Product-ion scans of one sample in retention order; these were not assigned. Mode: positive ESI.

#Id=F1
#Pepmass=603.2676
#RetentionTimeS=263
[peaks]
> 209.0471: 7
> 227.0589: 41
> 228.0627: 8
> 245.0692: 68
> 246.0733: 6
> 263.0799: 44
> 264.0862: 6
> 281.0922: 4
> 415.1632: 100
> 416.1665: 24
> 417.1641: 6
> 433.1744: 6

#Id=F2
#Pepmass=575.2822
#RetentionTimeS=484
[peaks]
> 426.4005: 5
> 455.3362: 12
> 495.3394: 6
> 575.2821: 100

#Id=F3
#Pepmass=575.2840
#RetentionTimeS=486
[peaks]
> 149.0235: 4
> 382.3703: 4
> 426.3911: 6
> 455.3319: 13
> 493.3023: 4
> 495.3297: 4
> 575.2839: 100

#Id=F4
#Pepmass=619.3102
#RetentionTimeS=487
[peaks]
> 499.3619: 10
> 500.3683: 4
> 539.3646: 2
> 619.3112: 100

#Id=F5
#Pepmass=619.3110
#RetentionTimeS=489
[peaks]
> 133.0846: 2
> 499.3599: 9
> 500.3576: 4
> 539.3393: 2
> 617.2890: 2
> 619.3099: 100

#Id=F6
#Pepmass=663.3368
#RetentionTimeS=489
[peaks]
> 543.3838: 3
> 561.3865: 1
> 562.3984: 1
> 563.4000: 1
> 663.3370: 100

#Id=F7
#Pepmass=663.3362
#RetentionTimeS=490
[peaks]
> 543.3865: 6
> 561.3948: 2
> 563.3996: 4
> 663.3371: 100

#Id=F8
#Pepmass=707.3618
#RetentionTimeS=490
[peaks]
> 588.4019: 3
> 606.4121: 3
> 707.3618: 100

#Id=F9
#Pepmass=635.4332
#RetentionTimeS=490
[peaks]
> 133.0844: 17
> 169.1943: 5
> 177.1104: 5
> 257.2494: 5
> 539.4178: 11
> 557.4355: 4
> 635.4347: 100

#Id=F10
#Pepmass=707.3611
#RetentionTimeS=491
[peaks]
> 587.4178: 5
> 605.4243: 3
> 606.4221: 4
> 607.4206: 4
> 707.3593: 100

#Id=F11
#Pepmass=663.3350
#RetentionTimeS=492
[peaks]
> 133.0882: 4
> 543.3878: 5
> 663.3357: 100

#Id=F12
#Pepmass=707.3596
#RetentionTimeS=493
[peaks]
> 133.0889: 3
> 337.2055: 6
> 587.4080: 6
> 606.4248: 3
> 607.4312: 5
> 707.3585: 100

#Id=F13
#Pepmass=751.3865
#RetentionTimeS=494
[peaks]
> 631.4392: 5
> 651.4508: 6
> 751.3837: 100

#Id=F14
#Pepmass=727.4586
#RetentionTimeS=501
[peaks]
> 727.4572: 100

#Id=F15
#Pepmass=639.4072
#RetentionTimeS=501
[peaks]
> 639.4063: 100

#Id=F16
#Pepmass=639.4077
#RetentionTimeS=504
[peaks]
> 553.3025: 1
> 639.4070: 100

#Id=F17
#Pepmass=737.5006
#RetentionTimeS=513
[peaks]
> 737.5016: 100

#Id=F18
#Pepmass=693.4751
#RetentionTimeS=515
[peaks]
> 693.4768: 100

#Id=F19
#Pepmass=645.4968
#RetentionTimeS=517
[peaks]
> 133.0849: 90
> 177.1115: 100
> 213.2164: 47
> 221.1369: 42
> 257.2468: 48
> 459.2832: 29
> 627.4570: 37
> 645.5012: 37

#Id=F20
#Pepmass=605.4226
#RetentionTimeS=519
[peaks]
> 605.4214: 100

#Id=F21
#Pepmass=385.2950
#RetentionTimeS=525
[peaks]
> 297.2795: 11
> 298.2835: 2
> 385.2942: 100

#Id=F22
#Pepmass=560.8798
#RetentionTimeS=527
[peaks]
> 133.0852: 100
> 144.0742: 29
> 166.0890: 53
> 177.1125: 56
> 210.1066: 23
> 221.1363: 33
> 331.1719: 22
> 333.1923: 53
> 377.2150: 28

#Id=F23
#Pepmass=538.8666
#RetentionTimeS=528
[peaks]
> 133.0860: 90
> 144.0785: 100
> 166.0895: 46
> 177.1121: 70
> 188.1040: 52
> 215.1303: 29
> 283.2606: 45
> 284.2695: 44
> 289.1549: 42
> 333.1877: 56
> 340.3234: 51
> 375.2015: 31
> 377.2142: 90

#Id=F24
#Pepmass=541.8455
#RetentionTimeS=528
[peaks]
> 133.0849: 6
> 134.0906: 5
> 144.0782: 9
> 166.0900: 5
> 188.1079: 6
> 215.1293: 15
> 283.2622: 15
> 284.2622: 6
> 333.1887: 7
> 377.2154: 5
> 541.8442: 100

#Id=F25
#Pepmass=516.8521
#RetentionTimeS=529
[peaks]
> 102.0648: 26
> 133.0852: 89
> 144.0758: 100
> 166.0922: 31
> 177.1112: 73
> 178.1168: 47
> 221.1348: 51
> 283.2620: 31
> 284.2644: 21
> 289.1684: 33
> 333.1814: 28
> 377.2119: 73
> 419.2210: 25
> 421.2384: 44
> 457.3031: 22
> 507.2806: 31

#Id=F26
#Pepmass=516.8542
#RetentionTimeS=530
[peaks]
> 133.0864: 68
> 144.0751: 58
> 166.0874: 38
> 177.1111: 100
> 221.1369: 26
> 289.1580: 21
> 311.2962: 25
> 333.1891: 18
> 334.1899: 25
> 375.2171: 26
> 377.2120: 32
> 419.2281: 19

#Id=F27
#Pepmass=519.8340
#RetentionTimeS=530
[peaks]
> 133.0858: 17
> 144.0740: 7
> 162.9909: 12
> 180.9990: 10
> 289.1611: 5
> 333.1910: 8
> 359.2126: 8
> 377.2143: 5
> 517.3696: 24
> 519.8329: 100

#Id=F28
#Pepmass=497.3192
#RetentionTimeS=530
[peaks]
> 133.0862: 15
> 144.0760: 9
> 166.0890: 5
> 177.1123: 6
> 221.1431: 4
> 333.1891: 9
> 377.2145: 3
> 378.2145: 4
> 399.2684: 3
> 413.2818: 3
> 494.8179: 4
> 497.3175: 100

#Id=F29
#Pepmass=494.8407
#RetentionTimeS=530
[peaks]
> 102.0666: 47
> 133.0871: 100
> 144.0765: 74
> 166.0894: 22
> 175.0995: 21
> 177.1120: 70
> 188.1012: 29
> 199.0888: 22
> 218.1060: 21
> 221.1360: 24
> 289.1580: 43
> 333.1843: 54
> 334.1943: 31
> 377.2156: 30
> 419.2227: 26
> 421.2367: 30
> 429.2745: 23
> 463.2563: 25
> 472.3075: 34
> 481.2601: 24

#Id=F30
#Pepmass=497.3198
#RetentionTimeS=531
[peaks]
> 133.0865: 6
> 144.0762: 7
> 166.0912: 8
> 177.1110: 10
> 221.1324: 4
> 289.1630: 6
> 333.1880: 6
> 334.1920: 5
> 377.2169: 3
> 399.2695: 3
> 413.2899: 3
> 419.2259: 3
> 421.2370: 3
> 494.8157: 5
> 497.3175: 100

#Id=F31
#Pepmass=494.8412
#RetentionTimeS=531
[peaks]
> 133.0861: 100
> 144.0769: 46
> 177.1115: 68
> 183.2147: 25
> 188.1035: 27
> 221.1368: 83
> 289.1605: 33
> 333.1857: 92
> 334.1979: 32
> 377.2166: 63
> 413.2894: 33
> 421.2411: 28
> 427.2061: 37
> 481.2638: 49

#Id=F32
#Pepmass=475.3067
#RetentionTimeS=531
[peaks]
> 133.0847: 8
> 144.0750: 5
> 177.1122: 7
> 178.1160: 4
> 221.1347: 5
> 289.1613: 6
> 311.2970: 8
> 333.1922: 10
> 421.2386: 3
> 463.2488: 6
> 472.2966: 5
> 473.3434: 16
> 475.3062: 100

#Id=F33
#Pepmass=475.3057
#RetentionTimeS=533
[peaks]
> 133.0869: 6
> 134.0896: 4
> 144.0760: 6
> 177.1106: 3
> 233.0678: 3
> 289.1645: 4
> 333.1859: 6
> 334.1863: 3
> 375.1957: 4
> 421.2438: 3
> 472.2896: 4
> 473.3404: 11
> 475.3042: 100

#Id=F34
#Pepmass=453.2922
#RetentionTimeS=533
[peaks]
> 333.1909: 5
> 378.2274: 6
> 437.2392: 10
> 450.2794: 6
> 450.7793: 6
> 453.2910: 100

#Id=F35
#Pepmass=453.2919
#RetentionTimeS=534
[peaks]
> 133.0839: 7
> 144.0724: 6
> 177.1118: 6
> 233.0651: 12
> 333.1812: 10
> 377.2111: 9
> 437.2330: 7
> 450.7860: 9
> 451.2826: 6
> 453.2910: 100

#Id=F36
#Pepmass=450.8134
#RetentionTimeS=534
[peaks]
> 133.0860: 92
> 144.0760: 92
> 177.1107: 76
> 333.1925: 100
> 334.1911: 43
> 377.2081: 48
> 413.2729: 38
> 437.2384: 53

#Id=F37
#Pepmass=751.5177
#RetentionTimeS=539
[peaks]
> 133.0829: 1
> 751.5161: 100

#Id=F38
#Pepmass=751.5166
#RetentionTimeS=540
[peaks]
> 133.0860: 2
> 751.5153: 100

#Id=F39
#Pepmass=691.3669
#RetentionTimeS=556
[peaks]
> 571.4182: 4
> 691.3653: 100

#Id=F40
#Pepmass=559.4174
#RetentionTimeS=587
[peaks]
> 559.4175: 100

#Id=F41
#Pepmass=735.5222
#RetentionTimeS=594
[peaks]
> 735.5238: 100

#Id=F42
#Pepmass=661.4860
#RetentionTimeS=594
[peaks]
> 661.4830: 100

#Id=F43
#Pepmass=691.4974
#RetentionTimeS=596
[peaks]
> 133.0855: 1
> 691.4974: 100

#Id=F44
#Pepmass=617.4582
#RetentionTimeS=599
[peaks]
> 617.4595: 100

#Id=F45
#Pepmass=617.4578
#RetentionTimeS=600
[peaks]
> 617.4595: 100

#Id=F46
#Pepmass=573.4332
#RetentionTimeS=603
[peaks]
> 573.4341: 100

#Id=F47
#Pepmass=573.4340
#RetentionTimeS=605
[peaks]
> 573.4344: 100

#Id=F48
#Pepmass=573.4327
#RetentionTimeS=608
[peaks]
> 573.4329: 100

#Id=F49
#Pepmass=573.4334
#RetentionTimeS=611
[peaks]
> 570.3976: 6
> 573.4312: 100

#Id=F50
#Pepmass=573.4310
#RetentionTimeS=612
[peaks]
> 570.4018: 6
> 573.4318: 100

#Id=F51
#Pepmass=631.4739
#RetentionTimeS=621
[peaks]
> 631.3422: 27
> 631.4727: 100

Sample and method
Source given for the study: Homo sapiens
Instrument: maXis
Sample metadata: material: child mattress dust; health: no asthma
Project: Mattress Dust
